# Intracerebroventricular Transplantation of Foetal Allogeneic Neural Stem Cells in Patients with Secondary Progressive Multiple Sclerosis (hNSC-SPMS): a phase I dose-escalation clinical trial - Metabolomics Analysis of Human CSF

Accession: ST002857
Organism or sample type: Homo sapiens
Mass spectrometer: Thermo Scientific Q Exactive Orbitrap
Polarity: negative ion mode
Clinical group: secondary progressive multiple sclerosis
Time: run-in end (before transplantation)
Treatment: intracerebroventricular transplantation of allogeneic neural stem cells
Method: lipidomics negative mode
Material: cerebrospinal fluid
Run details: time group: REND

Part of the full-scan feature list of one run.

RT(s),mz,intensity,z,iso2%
146,234.9758,7.9e4,-,-
146,238.9560,6.7e4,-,-
146,358.9932,5.6e4,-,-
146,316.0574,4.7e4,-,-
146,623.1255,4.6e4,-,-
146,203.0290,4.4e4,-,-
146,173.0242,2.5e4,-,-
146,223.6757,1.0e5,-,-
146,224.6700,6.8e4,-,-
146,210.1127,3.4e4,-,-
146,171.1130,3.4e4,-,-
146,126.9037,3.0e4,-,-
146,170.0814,2.7e4,-,-
147,202.9873,7.0e4,-,-
147,157.0972,6.4e4,-,-
147,683.0929,5.4e4,-,-
147,241.1808,4.2e4,-,-
147,151.0500,2.3e4,-,-
148,140.0706,1.1e5,-,-
148,554.3462,9.4e4,-,-
148,235.9736,9.1e4,-,-
148,143.1067,4.3e4,-,-
148,418.9583,4.2e4,-,-
148,130.0397,4.1e4,-,-
148,467.2868,3.3e4,-,-
148,598.1300,8.2e4,-,-
148,195.1135,5.4e4,-,-
148,150.0145,4.1e4,-,-
148,185.1176,3.8e4,-,-
148,526.0601,3.2e4,-,-
148,172.9931,2.9e4,-,-
149,269.1512,8.0e4,-,-
149,333.1382,7.0e4,-,-
149,270.2523,4.9e4,-,-
149,662.0558,9.1e4,-,-
149,407.2655,5.6e4,-,-
149,525.0596,1.0e5,-,-
149,305.1976,8.5e4,-,-
149,327.0941,6.9e4,-,-
149,199.1332,4.8e4,-,-
149,141.0656,3.0e4,-,-
150,209.1285,6.3e4,-,-
150,613.0756,8.2e4,-,-
150,182.0816,4.8e4,-,-
151,439.0691,1.1e5,-,-
151,377.0387,5.3e4,-,-
151,451.0239,4.2e4,-,-
151,137.0708,8.1e4,-,-
151,151.0124,6.3e4,-,-
152,243.0355,1.1e5,-,-
152,154.0863,9.2e4,-,-
152,171.1017,8.4e4,-,-
153,168.0399,9.6e4,-,-
153,242.0383,9.5e4,-,-
154,212.1287,5.3e4,-,-
154,850.2220,9.5e4,-,-
154,148.0757,9.5e4,-,-
154,460.8437,7.9e4,-,-
155,501.0694,8.5e4,-,-
155,226.9869,6.7e4,-,-
155,747.3877,9.1e4,-,-
155,390.3128,7.2e4,-,-
156,909.1864,1.0e5,-,-
156,150.0662,8.9e4,-,-
157,228.1599,7.6e4,-,-
158,417.3226,9.4e4,-,-
158,579.1797,7.6e4,-,-
158,433.0286,6.2e4,-,-
158,228.2050,4.2e4,-,-
159,218.0061,7.3e4,-,-
159,157.0346,2.3e4,-,-
159,279.2332,9.7e4,-,-
159,283.0291,5.4e4,-,-
160,531.0467,7.8e4,-,-
160,699.0766,7.1e4,-,-
160,178.0977,6.0e4,-,-
160,185.1175,3.3e4,-,-
160,437.0251,1.0e5,-,-
160,585.0993,6.0e4,-,-
160,436.2064,5.1e4,-,-
160,184.0971,3.6e4,-,-
160,157.0860,3.5e4,-,-
161,999.2574,1.0e5,-,-
161,1003.2165,8.6e4,1,-
161,333.1383,8.4e4,-,-
161,526.1345,5.2e4,-,-
161,222.1243,5.2e4,-,-
161,141.0657,2.6e4,-,-
162,655.1235,1.0e5,-,-
162,525.0600,9.4e4,-,-
162,453.0374,9.3e4,-,-
162,359.0114,8.7e4,-,-
162,305.9637,6.8e4,-,-
162,700.0775,6.3e4,-,-
162,159.9746,5.5e4,-,-
162,511.0623,9.0e4,-,-
162,397.3323,7.0e4,-,-
162,164.0820,6.2e4,-,-
162,207.1132,4.7e4,-,-
163,283.1665,1.1e5,-,-
163,232.9242,9.5e4,-,-
163,182.0814,4.8e4,-,-
163,168.1018,4.7e4,-,-
163,192.1136,4.1e4,-,-
164,274.9720,1.0e5,-,-
164,677.1275,7.2e4,-,-
164,301.0312,4.9e4,-,-
164,179.9053,8.7e4,-,-
164,1078.2536,8.5e4,-,-
164,235.9736,7.3e4,-,-
164,371.1204,7.2e4,-,-
164,323.2207,7.0e4,-,-
164,137.0263,5.2e4,-,-
164,195.1135,5.2e4,-,-
164,159.9486,2.6e4,-,-
165,223.6764,8.4e4,-,-
165,223.1448,8.1e4,-,-
165,1000.2558,8.1e4,-,-
165,477.2490,8.1e4,-,-
165,313.6577,7.7e4,-,-
165,243.0356,7.2e4,-,-
165,397.2441,6.7e4,-,-
165,181.0975,5.7e4,-,-
166,676.0985,1.0e5,-,-
166,325.1846,5.7e4,-,-
167,185.1540,1.0e5,-,-
167,433.0113,9.7e4,-,-
167,743.1108,7.4e4,-,-
168,311.2956,1.1e5,-,-
168,1137.2205,7.9e4,-,-
168,157.0860,4.2e4,-,-
169,565.1642,9.1e4,-,-
169,407.2652,8.7e4,-,-
169,732.0678,6.9e4,-,-
169,208.9757,4.8e4,-,-
169,157.0973,3.7e4,-,-
169,390.3128,8.7e4,-,-
169,355.0217,6.9e4,-,-
169,449.0806,6.9e4,-,-
170,433.0282,8.1e4,-,-
170,213.1492,7.8e4,-,-
170,316.0576,7.5e4,-,-
170,358.9931,7.4e4,-,-
172,598.0796,1.1e5,-,-
172,461.8415,8.2e4,-,-
172,284.9744,6.9e4,-,-
172,168.0400,5.3e4,-,-
173,525.1113,1.1e5,-,-
173,226.9866,9.8e4,-,-
173,319.0339,9.6e4,-,-
173,264.9838,7.4e4,-,-
173,242.2205,5.9e4,-,-
174,355.0328,9.8e4,-,-
174,530.1366,1.1e5,-,-
174,185.1174,6.5e4,-,-
175,165.2615,5.3e4,-,-
176,269.1511,5.3e4,-,-
177,178.0979,4.6e4,-,-
177,212.1288,4.5e4,-,-
177,221.1292,4.2e4,-,-
177,148.0758,5.4e4,-,-
177,155.0815,2.7e4,-,-
178,425.2769,1.0e5,-,-
178,358.0140,4.0e4,-,-
178,226.1445,3.4e4,-,-
178,224.1288,2.7e4,-,-
178,824.1131,2.5e4,-,-
178,351.2515,8.6e4,-,-
178,283.7614,5.6e4,-,-
178,368.2423,5.2e4,-,-
178,163.0868,5.0e4,-,-
178,282.7646,4.7e4,-,-
178,201.9370,4.4e4,-,-
178,164.0821,4.3e4,-,-
178,411.2609,3.0e4,-,-
178,243.0534,2.8e4,-,-
179,533.1554,5.2e4,-,-
179,339.3266,5.0e4,-,-
179,159.9747,3.9e4,-,-
179,896.4065,2.8e4,-,-
179,641.1070,9.1e4,1,41
179,202.0292,2.2e4,-,-
180,538.1322,4.1e4,-,-
180,433.0114,3.0e4,-,-
180,254.0745,2.9e4,-,-
180,138.0550,2.6e4,-,-
180,803.1066,1.1e5,1,60
180,895.4044,5.3e4,-,-
180,725.1264,5.0e4,1,-
180,414.9977,4.7e4,-,-
180,682.1502,4.0e4,-,-
180,343.0529,3.8e4,-,-
180,376.0427,3.6e4,-,-
180,236.1403,3.2e4,-,-
180,271.2281,3.0e4,-,-
180,508.0498,2.9e4,-,-
180,641.0139,2.8e4,-,-
180,197.0927,2.6e4,-,-
180,158.9776,2.2e4,-,-
180,1289.2360,2.1e4,-,-
